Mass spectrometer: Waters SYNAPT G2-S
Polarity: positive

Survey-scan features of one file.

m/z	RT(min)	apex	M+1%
477.299	19.87	4.5e2	-
496.419	19.87	4.4e2	-
526.428	19.87	4.2e2	-
804.246	19.94	1.1e3	-
311.202	19.94	5.5e2	-
149.083	19.94	4.6e2	-
552.630	19.94	4.3e2	-
838.226	19.94	4.2e2	-
658.515	19.94	3.6e2	-
621.399	19.94	2.7e2	-
729.231	19.94	2.4e2	-
753.233	20.00	5.2e2	-
631.112	20.00	4.7e2	-
523.599	20.00	3.6e2	-
540.442	20.00	3.4e2	-
282.053	20.06	8.7e2	-
388.397	20.06	8.3e2	-
280.096	20.06	6.5e2	-
787.603	20.06	5.0e2	-
252.170	20.06	4.7e2	-
239.150	20.06	4.0e2	-
603.532	20.06	3.6e2	-
459.286	20.06	3.2e2	-
782.723	20.06	3.1e2	-
291.995	20.06	2.8e2	-
332.211	20.06	2.4e2	-
289.143	20.14	5.8e2	-
556.444	20.14	5.4e2	-
835.746	20.14	5.4e2	-
181.158	20.14	5.0e2	-
259.281	20.14	4.9e2	-
129.103	20.14	4.6e2	-
165.139	20.14	4.4e2	-
820.735	20.14	3.9e2	-
570.594	20.14	3.5e2	-
665.451	20.14	3.3e2	-
783.151	20.14	3.2e2	-
633.109	20.14	3.0e2	-
213.241	20.14	2.6e2	-
170.129	20.20	5.4e2	-
